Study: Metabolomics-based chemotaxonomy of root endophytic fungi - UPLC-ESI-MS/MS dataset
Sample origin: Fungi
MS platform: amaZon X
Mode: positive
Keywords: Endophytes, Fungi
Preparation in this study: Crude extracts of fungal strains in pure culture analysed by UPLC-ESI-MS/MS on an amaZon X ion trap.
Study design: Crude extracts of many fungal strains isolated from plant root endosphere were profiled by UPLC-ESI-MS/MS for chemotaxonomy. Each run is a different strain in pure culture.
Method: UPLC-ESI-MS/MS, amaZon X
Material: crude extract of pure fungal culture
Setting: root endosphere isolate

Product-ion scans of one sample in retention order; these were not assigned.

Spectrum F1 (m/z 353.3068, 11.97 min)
m/z (Th)	Int. %
206.9904	100
310.1457	27

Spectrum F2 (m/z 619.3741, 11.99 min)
m/z (Th)	Int. %
601.2113	100
602.1879	56
485.0725	26
361.1204	14
603.1658	8
599.1757	7
617.3749	6
486.1046	5
550.0532	4
436.9953	4
405.2718	4
505.2830	4
313.1935	4
419.0211	4
332.8884	4
536.8882	3
339.0678	3
499.2166	3

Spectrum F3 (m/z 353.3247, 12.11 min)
m/z (Th)	Int. %
276.1780	100
309.1781	90
224.8639	26
240.0840	26
184.1137	20

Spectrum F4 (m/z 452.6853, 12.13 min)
m/z (Th)	Int. %
312.1872	100
313.2296	26
310.2149	11
172.0941	6
184.1312	5
311.1792	3

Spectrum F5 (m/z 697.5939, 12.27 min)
m/z (Th)	Int. %
695.3582	100
677.3600	74
650.8344	63
678.4971	60
679.3846	59
678.2382	54
614.8171	48
639.1914	48
515.1061	46
314.8969	46
637.3951	45
668.4528	43
655.2551	43
614.0057	41
497.3036	41
571.2349	40
321.1477	40
597.3988	38

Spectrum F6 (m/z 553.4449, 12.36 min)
m/z (Th)	Int. %
418.9427	100
419.9208	19
466.0603	16
439.1661	13
506.8896	10
534.1282	9
311.1724	9
537.2257	8
175.2072	8
403.0832	7
533.0532	7
282.9597	7
415.1172	6
189.1467	6
398.0843	6
508.1487	6
441.8484	6
551.3341	6

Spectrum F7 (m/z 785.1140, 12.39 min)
m/z (Th)	Int. %
782.4226	100
529.2311	84
613.4702	68
614.4204	60
701.1300	49
643.5059	44
622.2032	34
765.8093	32
471.8080	26
766.6037	24
696.3195	23
703.0427	23
764.2175	23
736.8756	22
514.2728	22
615.8658	22
737.9849	22
729.4314	22

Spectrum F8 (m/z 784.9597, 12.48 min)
m/z (Th)	Int. %
613.3403	100
529.1979	52
736.9699	46
765.6122	39
478.6545	32
527.1989	29
643.3665	29
489.2241	28
782.4064	28
700.9537	23
530.2186	22
453.0334	21
700.2317	21
614.4533	21
644.9294	21
764.5142	20
522.3434	19
748.2242	18

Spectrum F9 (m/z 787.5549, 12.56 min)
m/z (Th)	Int. %
615.4558	100
531.2386	77
489.1820	40
616.4592	31
532.2626	18
490.2195	10
613.4001	7
529.2285	7
614.4856	5
703.1803	4
641.3484	4
530.2369	4
321.1682	3
767.4509	3
767.2338	3
781.4852	3
741.3931	2
532.9927	2

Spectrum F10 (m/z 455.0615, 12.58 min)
m/z (Th)	Int. %
312.2130	100
452.4231	32
313.2054	20
310.2738	12
172.1581	5
433.1076	4
438.1714	3
315.1061	3
434.0332	3
437.0908	2
311.2231	2

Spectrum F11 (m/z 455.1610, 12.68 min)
m/z (Th)	Int. %
313.2270	100
312.2193	58
311.1808	19
310.2389	16
314.1558	13
387.1132	9
173.1543	9
414.1466	8
433.2733	8
171.0528	8
415.0215	8
184.0718	7
323.1468	7
425.0217	6
296.8964	6
316.9905	6
436.1155	5
420.2407	5

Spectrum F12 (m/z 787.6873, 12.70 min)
m/z (Th)	Int. %
615.4774	100
531.2493	74
489.2628	40
616.4543	30
532.2460	22
529.2203	9
613.4703	9
490.1986	9
614.4534	3
321.0492	3
467.1381	2
491.1851	2
468.1954	2

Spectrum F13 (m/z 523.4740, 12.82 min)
m/z (Th)	Int. %
463.1458	100
464.1098	24
365.0999	23
403.1403	17
381.1450	5
404.0899	5
366.0701	4
465.1306	2

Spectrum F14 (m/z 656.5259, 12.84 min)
m/z (Th)	Int. %
572.0015	100
573.1070	83
575.0431	43
465.1676	25
611.2952	22
535.2065	19
636.1541	17
639.1777	17
619.4954	16
638.3434	13
489.0563	13
475.9912	12
319.0527	11
316.0492	11
609.2142	11
504.1475	10
574.0558	10
636.9714	10

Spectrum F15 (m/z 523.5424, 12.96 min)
m/z (Th)	Int. %
463.1420	100
365.0614	22
339.0562	19
464.0578	17
188.9933	9
381.1067	7
409.0059	7
311.0866	7
439.0381	6
403.1463	6
451.1886	6
503.3466	6
257.2287	6
450.9261	6
509.3356	6
441.1024	5
233.9906	5
300.1818	5

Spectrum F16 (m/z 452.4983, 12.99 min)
m/z (Th)	Int. %
312.2520	100
313.2292	27
172.1766	12
184.1219	9
310.1755	6
341.1620	6
337.9808	5
311.3494	5
184.8240	3
412.0216	3
432.8531	2
211.9608	2
310.8656	2
382.1608	2
415.0793	2

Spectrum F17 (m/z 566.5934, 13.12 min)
m/z (Th)	Int. %
387.0928	100
341.1691	92
388.0817	40
342.1884	15
507.1805	10
359.2443	7
267.0634	6
386.0912	5
509.0916	5
414.9644	3
442.7136	3
490.1614	3
410.8508	3
455.0667	3
343.2535	3
416.9594	3
351.0532	3
450.0865	2

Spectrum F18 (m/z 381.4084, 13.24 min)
m/z (Th)	Int. %
164.1468	100
104.9511	66
143.9553	65
295.0848	56
137.0528	53
242.2094	34
361.9906	31
170.9592	30
189.0210	21
338.1455	16
363.9854	9
335.1103	8
278.7679	6

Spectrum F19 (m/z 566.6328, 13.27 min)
m/z (Th)	Int. %
387.0578	100
341.1540	64
388.0586	45
483.1223	12
342.2112	11
507.0878	10
489.0893	9
283.0367	9
415.0171	7
294.1328	6
359.0273	6
479.0847	6
546.2239	6
556.0533	6
311.1206	6
482.0334	6
432.9717	5
437.2167	5

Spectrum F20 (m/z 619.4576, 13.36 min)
m/z (Th)	Int. %
485.1677	100
320.1232	41
418.9849	37
262.9846	19
486.1692	17
321.1117	16
336.0402	15
617.3821	13
603.2674	13
601.2841	11
534.8915	8
475.2072	8
320.8752	6
322.0461	6
245.0216	6
582.7719	6
553.2405	5
461.2099	5

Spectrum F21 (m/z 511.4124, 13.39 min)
m/z (Th)	Int. %
227.0159	100
228.9250	74
428.0059	64
327.0509	59
282.9742	54
493.1371	41
227.8680	37
338.0557	31
455.1388	30
345.0436	28
428.8704	27
426.8434	26
278.9905	26
384.1325	24
313.0534	22
292.9296	22
483.4282	21
285.1468	20

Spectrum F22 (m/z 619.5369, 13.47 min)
m/z (Th)	Int. %
320.1318	100
321.0814	59
603.2260	35
617.4274	29
490.2699	28
417.7925	23
485.0817	22
554.3726	21
601.1513	17
537.1957	17
535.1846	17
577.3375	17
552.0846	16
475.1466	16
401.1470	15
559.3821	15
573.2341	14
418.9360	14

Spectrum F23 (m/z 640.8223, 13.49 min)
m/z (Th)	Int. %
283.1060	100
638.5374	15
368.2716	11
283.9938	11
596.4218	10
367.0360	10
573.2703	8
577.3875	8
346.8658	8
593.1857	8
548.4037	8
284.2206	7
579.3248	7
355.9594	7
472.1162	7
595.1713	7
330.9280	7
289.0447	7

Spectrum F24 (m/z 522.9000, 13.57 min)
m/z (Th)	Int. %
298.1756	100
270.1997	83
299.2256	20
271.1441	13
296.2092	6
300.2608	3
268.1553	3
271.3249	3
505.0989	3
502.1756	2
297.2038	2

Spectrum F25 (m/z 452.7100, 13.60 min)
m/z (Th)	Int. %
312.2316	100
313.2009	18
310.2541	13
184.0870	8
172.1603	7
314.2413	2

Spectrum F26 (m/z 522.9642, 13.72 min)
m/z (Th)	Int. %
298.1993	100
270.1617	48
439.0092	25
299.3177	23
505.0919	18
440.3033	13
352.9815	12
506.5198	9
441.0226	9
226.1162	7
521.2405	7
336.1156	7
296.1283	7
435.0634	6
312.2715	6
464.3029	6
320.2399	6
304.1152	6

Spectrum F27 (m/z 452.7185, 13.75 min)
m/z (Th)	Int. %
312.2298	100
313.2546	24
310.2715	13
172.2013	13
184.2261	5
368.7433	4
196.8036	3
408.2781	2
434.2921	2

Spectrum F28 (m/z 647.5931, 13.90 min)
m/z (Th)	Int. %
645.3294	100
591.2872	73
441.0709	67
489.1715	45
563.2891	42
385.0454	35
463.1740	33
592.3065	27
519.1694	25
235.8453	24
290.9227	23
512.2386	19
442.1079	19
629.3588	17
380.9770	17
388.9627	15
464.1061	15
566.1520	14

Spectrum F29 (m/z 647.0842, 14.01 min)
m/z (Th)	Int. %
463.1593	100
519.1433	64
464.1540	42
645.3529	37
559.1760	36
520.1433	21
381.0038	18
560.1436	13
441.0636	11
337.0042	10
591.3478	9
521.1269	9
384.9877	8
513.1370	7
561.1993	7
644.4498	7
234.9320	6
328.9652	5

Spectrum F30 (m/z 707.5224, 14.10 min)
m/z (Th)	Int. %
626.3001	100
693.3121	45
625.2888	38
627.2723	16
663.4970	7
653.2546	7
647.2864	7
446.8904	6
504.8047	6
663.1821	6
705.4490	5
669.3978	5
676.1783	5
623.2413	5
533.3374	5
624.7151	5
626.9002	5
627.4885	4

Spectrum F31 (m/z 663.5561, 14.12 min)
m/z (Th)	Int. %
489.2160	100
607.2605	44
551.2356	38
661.4988	27
406.0074	25
522.3679	22
405.0641	22
488.1472	17
579.2645	16
544.2405	15
581.2767	14
533.0840	14
616.9830	13
277.0463	13
447.0925	13
608.2927	12
580.4055	12
593.0568	12

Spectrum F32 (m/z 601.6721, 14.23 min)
m/z (Th)	Int. %
582.4790	100
583.4793	40
564.4777	11
419.1607	11
584.3824	8
475.0602	7
565.4550	6
282.1179	6
377.1262	6
571.1573	5
554.3788	3
414.9590	3
264.9595	3
559.2112	3
350.1691	3
556.0576	2
599.3058	2
517.2773	2

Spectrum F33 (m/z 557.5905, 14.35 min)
m/z (Th)	Int. %
538.4432	100
539.3328	94
430.9886	66
487.1754	58
372.1559	57
370.8424	53
371.0683	49
540.4295	47
266.9280	40
487.8347	40
510.5559	39
301.3344	37
488.5960	35
541.1823	33
295.0533	32
537.1642	31
371.9608	31
473.2726	31

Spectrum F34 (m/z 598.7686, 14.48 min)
m/z (Th)	Int. %
517.0427	100
579.3074	55
475.1454	50
476.1275	40
370.9875	39
517.4601	36
443.1645	28
474.7307	27
518.0251	26
510.3141	24
391.0845	23
482.2405	22
528.4595	22
539.1347	20
580.2719	19
517.7398	18
469.3028	17
580.9904	17

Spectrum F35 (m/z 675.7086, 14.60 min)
m/z (Th)	Int. %
541.2613	100
388.9623	99
418.9708	85
657.3594	34
542.2150	30
515.2316	29
658.3833	23
420.0011	20
501.1759	13
669.5474	13
670.3002	12
389.9790	11
284.8947	9
592.2838	8
645.5218	8
391.0681	7
646.3925	7
543.2305	6

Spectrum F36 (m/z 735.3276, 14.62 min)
m/z (Th)	Int. %
501.2114	100
653.3441	88
519.2574	55
385.1177	44
502.2350	30
654.2823	25
520.2050	21
731.5546	15
517.2576	11
518.2784	9
655.2400	9
503.2088	7
386.1502	7
652.5057	6
675.5021	5
635.3326	5
729.4138	4
533.1355	4

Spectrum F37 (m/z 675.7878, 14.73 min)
m/z (Th)	Int. %
388.9879	100
541.2312	94
418.9951	79
517.2135	40
389.8639	38
520.5303	34
501.2528	31
489.2264	30
390.9676	27
645.3533	23
657.2036	23
474.3655	19
543.4556	18
630.4088	18
553.3967	17
515.0619	16
536.3655	15
452.2093	15

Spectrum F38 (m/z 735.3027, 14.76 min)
m/z (Th)	Int. %
654.3341	100
502.2212	70
520.2368	67
653.3571	29
521.9222	21
521.2303	21
435.0346	16
577.0545	14
517.1443	14
501.0624	13
461.8673	13
496.2096	12
591.2726	12
653.6364	11
733.4398	11
534.8973	10
661.4904	10
534.1786	10

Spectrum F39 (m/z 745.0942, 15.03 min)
m/z (Th)	Int. %
663.3915	100
664.4363	37
607.3436	14
665.4420	12
608.3148	8
609.4329	3
666.4776	2

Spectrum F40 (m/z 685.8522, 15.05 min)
m/z (Th)	Int. %
682.7104	100
683.3929	98
639.3253	57
681.4594	57
667.2682	53
597.1622	47
663.3972	45
616.4279	45
283.1780	39
668.4904	39
639.5615	35
666.3042	32
401.0221	30
510.4596	29
641.2088	24
516.7091	23
670.2712	23
638.5353	21

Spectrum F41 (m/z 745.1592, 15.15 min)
m/z (Th)	Int. %
663.4059	100
664.4126	39
607.2987	15
665.2316	5
608.3367	4
665.3968	3

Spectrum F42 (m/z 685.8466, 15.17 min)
m/z (Th)	Int. %
683.4066	100
616.5068	20
647.5237	16
665.3075	15
648.1780	15
510.2720	15
640.3346	14
449.1175	13
617.1157	10
615.4617	10
515.2096	10
372.1154	9
666.3969	9
601.4292	9
513.2706	9
681.4908	8
601.9008	8
651.5535	8

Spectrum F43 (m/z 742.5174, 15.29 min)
m/z (Th)	Int. %
663.4210	100
607.3335	40
664.3986	20
608.3101	15
514.1470	3
551.1457	3
552.0754	2
500.1469	2

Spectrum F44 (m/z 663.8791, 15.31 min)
m/z (Th)	Int. %
607.3069	100
551.2201	81
552.2455	49
495.1120	35
608.3464	26
496.0725	10
335.9468	5
661.5666	5
481.0316	5
220.9209	4
543.1544	4
579.4012	4
517.1866	3
647.2155	3
626.4224	3
653.7949	3
489.1470	3
644.4293	2

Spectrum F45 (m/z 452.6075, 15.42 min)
m/z (Th)	Int. %
312.2270	100
313.2448	26
310.2581	13
172.0860	11
184.1093	6
314.1781	5
394.1902	4
186.9570	3
341.0530	2
311.2159	2

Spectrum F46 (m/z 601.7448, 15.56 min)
m/z (Th)	Int. %
349.0085	100
282.8968	18
459.1741	18
350.0425	15
414.9971	12
360.8973	11
599.3830	10
545.3970	7
291.0844	6
547.0532	6
273.1781	6
471.7838	6
599.0225	5
436.0231	5
584.3035	5
326.9906	5
514.1153	5
517.2717	5

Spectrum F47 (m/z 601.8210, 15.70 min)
m/z (Th)	Int. %
599.3096	100
415.0074	99
518.6785	94
349.0397	53
395.9046	49
585.6780	48
507.4595	37
583.2148	35
486.8030	34
555.4921	30
520.4905	29
436.3359	27
220.1657	23
282.1872	23
582.9601	23
449.4906	22
553.1168	21
461.3030	19

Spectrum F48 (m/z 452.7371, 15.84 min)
m/z (Th)	Int. %
312.2529	100
313.2716	29
310.1805	10
172.1540	7
184.1665	5
312.8206	4
314.1319	3
297.9911	2
435.0246	2
368.7153	2
169.9904	2

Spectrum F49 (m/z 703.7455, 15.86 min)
m/z (Th)	Int. %
569.2946	100
621.2988	66
701.4260	55
419.0813	51
220.9600	31
657.5232	24
533.2688	23
603.2095	20
515.3656	18
436.9816	18
420.0007	17
420.2149	17
563.3741	17
570.3787	15
447.1172	15
218.9594	15
636.5186	12
529.3193	11

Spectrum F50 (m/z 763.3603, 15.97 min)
m/z (Th)	Int. %
681.3987	100
682.4274	51
683.3501	19
562.1641	7
547.1482	4
684.4252	4
680.4911	3
663.3328	3
561.0530	3
717.4601	3
664.3839	3
680.7559	2
683.0346	2
543.2098	2

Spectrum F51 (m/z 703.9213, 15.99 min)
m/z (Th)	Int. %
569.3004	100
418.9409	77
570.3431	23
262.9399	14
435.1442	9
685.2797	8
543.3685	7
419.9471	7
517.0531	7
701.3373	6
226.9954	6
526.3804	6
571.2371	5
263.1183	4
463.3973	4
393.0841	4
684.3095	3
621.3665	3

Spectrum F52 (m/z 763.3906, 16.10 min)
m/z (Th)	Int. %
681.3947	100
682.3694	39
683.3483	13
547.2653	4
561.2073	3
562.3098	3
680.5607	2

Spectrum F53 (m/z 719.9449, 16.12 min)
m/z (Th)	Int. %
636.4453	100
515.2101	86
505.1783	85
655.2725	75
346.1154	73
699.3167	72
530.2092	65
636.0535	58
202.7720	56
480.1155	56
419.0842	56
560.5219	54
671.3973	52
336.2405	50
656.4905	41
283.1154	40
673.3514	34
439.3031	30

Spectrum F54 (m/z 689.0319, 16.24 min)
m/z (Th)	Int. %
577.2096	100
608.4709	88
491.0583	77
607.5841	76
644.3406	64
671.8340	62
478.3660	60
603.1990	56
641.1882	51
503.1608	47
560.4596	45
586.3033	43
571.0851	41
411.1154	41
587.2717	35
555.3965	33
519.0215	33
408.2092	30

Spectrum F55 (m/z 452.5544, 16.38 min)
m/z (Th)	Int. %
312.2357	100
184.1443	14
313.2124	13
310.2225	10
172.0594	7
407.0874	5
435.3052	4
173.1782	3
338.1155	3
324.8656	3
168.0529	2
305.1156	2

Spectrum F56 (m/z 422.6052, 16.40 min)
m/z (Th)	Int. %
336.1044	100
337.0362	23
350.1273	20
296.1444	17
351.1339	13
148.1230	11
408.1780	9
352.9600	7
364.0482	7
194.9523	6
196.1544	6
161.9503	6
350.8657	6
134.0005	5
237.8966	5
365.0702	5
239.8970	4
340.8968	4

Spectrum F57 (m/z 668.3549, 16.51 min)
m/z (Th)	Int. %
587.3408	100
586.3785	77
588.3307	12
589.1903	4
620.2099	3
578.5842	3
531.3346	3

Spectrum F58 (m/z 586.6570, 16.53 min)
m/z (Th)	Int. %
530.2432	100
474.1318	83
475.1718	32
531.2556	28
371.0366	5
418.2168	2

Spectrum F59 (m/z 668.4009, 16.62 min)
m/z (Th)	Int. %
587.3427	100
586.3673	31
588.3331	28
400.0828	5
617.4905	5
589.3040	4
265.0221	4
418.9285	3
375.1140	3
650.3339	3
648.9366	2
531.1152	2
333.0534	2
514.5527	2
374.9319	2
376.9902	2
557.0845	2

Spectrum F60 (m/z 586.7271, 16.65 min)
m/z (Th)	Int. %
530.2871	100
474.1519	42
475.1198	32
370.9826	28
531.1860	12
474.3461	10
567.2871	8
351.2107	7
539.1619	7
339.0219	6
568.2959	6
414.1158	5
439.0534	5
326.9904	5
505.1494	4
177.8967	4
531.3689	4
442.0530	3

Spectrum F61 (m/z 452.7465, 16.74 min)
m/z (Th)	Int. %
312.1984	100
313.1672	28
172.1876	14
310.2869	8
313.3539	6
184.0985	6
311.2835	6
368.8655	5
313.9592	5
166.1203	4
255.9603	4
396.2404	4
434.2414	4
408.2250	3
178.1092	3
309.9601	3
282.9645	2
173.1153	2

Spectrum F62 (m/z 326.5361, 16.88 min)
m/z (Th)	Int. %
186.1212	100
187.1081	23
212.0842	16
244.1859	11
143.0798	9
184.0839	7

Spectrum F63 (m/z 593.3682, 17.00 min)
m/z (Th)	Int. %
340.0534	100
377.0556	92
574.3822	77
509.0157	76
283.9287	75
175.0217	72
591.3491	57
530.2411	55
511.0015	52
529.5029	43
547.9911	39
226.8635	37
280.9597	33
577.5564	33
335.1161	32
336.2093	31
392.1154	30
339.0216	29

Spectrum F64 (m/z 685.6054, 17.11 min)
m/z (Th)	Int. %
618.4597	100
617.3981	93
683.3506	80
601.6857	71
599.1783	65
515.3969	62
604.2557	59
604.5049	56
661.7410	56
667.5936	55
638.8043	54
602.4734	51
266.9596	49
616.3662	48
404.8352	47
597.5518	46
680.5223	46
669.1162	45

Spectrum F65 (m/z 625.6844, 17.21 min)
m/z (Th)	Int. %
477.1658	100
542.6107	51
544.9846	42
542.9928	34
536.2406	31
587.2094	29
604.9604	28
478.0378	24
541.6172	22
312.9910	21
270.9288	21
497.1157	21
581.2404	21
541.0228	20
567.3405	20
212.8031	20
477.3701	18
210.9909	18

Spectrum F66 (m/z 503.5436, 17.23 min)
m/z (Th)	Int. %
339.0161	100
420.9549	100
266.0847	67
339.9884	50
338.0021	26
419.9582	25
418.9746	21
462.8659	20
338.7762	19
486.1781	18
204.9903	14
264.0677	12
394.4015	10
419.6791	10
266.2603	10
425.0215	10
212.8540	9
422.0517	9

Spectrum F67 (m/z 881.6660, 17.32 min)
m/z (Th)	Int. %
599.3892	100
625.5804	63
597.3765	54
600.4604	43
623.4062	38
598.3843	33
577.3867	29
624.4546	28
797.4632	25
800.0349	21
798.5673	18
607.3971	16
603.4607	15
864.4213	13
399.0531	12
756.0535	12
501.2708	10
862.9598	10

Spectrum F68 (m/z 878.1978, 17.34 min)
m/z (Th)	Int. %
597.3896	100
621.4678	82
595.3531	53
622.4913	43
619.3682	41
599.4412	21
620.4316	18
599.6033	16
795.6529	15
598.3531	14
601.5310	13
623.4028	11
813.5584	11
689.4909	11
830.0654	10
821.0916	10
794.6807	10
603.4280	9

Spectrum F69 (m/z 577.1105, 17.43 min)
m/z (Th)	Int. %
575.3624	100
494.1112	48
558.3954	45
240.9280	37
558.1821	36
493.4492	34
311.0138	32
519.4907	30
319.0868	28
320.8971	27
553.4297	27
441.0529	25
303.0841	24
321.2455	20
313.0529	19
265.0869	16
497.7711	15
514.1034	14

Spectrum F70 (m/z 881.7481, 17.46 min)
m/z (Th)	Int. %
834.4147	100
599.6353	66
595.4958	62
798.5346	61
861.7110	56
625.4521	48
340.0270	48
551.3971	45
825.3666	40
832.8398	39
780.5844	39
490.7741	38
603.5605	38
726.3032	34
775.0533	34
599.3635	33
451.1779	33
731.2106	33

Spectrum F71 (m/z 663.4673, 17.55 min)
m/z (Th)	Int. %
607.2866	100
551.3232	60
608.2744	39
495.0449	23
552.1888	19
496.1841	15
352.8355	12
581.7568	12
306.1476	11
644.4407	11
335.7111	9
579.0870	9
550.2443	8
495.9662	6
580.3984	5
532.9306	5
579.5772	5
655.7403	4

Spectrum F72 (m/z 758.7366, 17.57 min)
m/z (Th)	Int. %
506.9959	100
714.0599	96
736.0853	73
674.2093	72
696.1158	71
674.6599	70
738.5138	65
714.7426	59
671.3033	56
585.3969	55
720.7980	54
577.3968	54
674.9656	52
658.1794	48
740.0536	45
376.9623	44
676.5761	41
573.3905	40

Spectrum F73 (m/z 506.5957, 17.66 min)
m/z (Th)	Int. %
268.1891	100
269.1323	18
424.0464	18
341.9613	16
340.9591	16
266.1469	11
343.9230	10
424.8990	7
317.9607	5
466.5221	5
422.7809	5
504.8973	4
426.0224	4
342.9559	4
459.1157	4
162.8636	3
221.8969	3
256.0526	3

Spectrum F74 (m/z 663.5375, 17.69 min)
m/z (Th)	Int. %
607.3553	100
551.1315	92
552.1946	40
551.3102	37
608.3376	32
543.1552	16
495.1739	16
640.8881	14
646.1836	14
514.5224	13
496.1076	13
462.8342	11
549.1160	9
645.4608	8
622.4607	8
601.9285	8
523.3623	7
580.1055	6
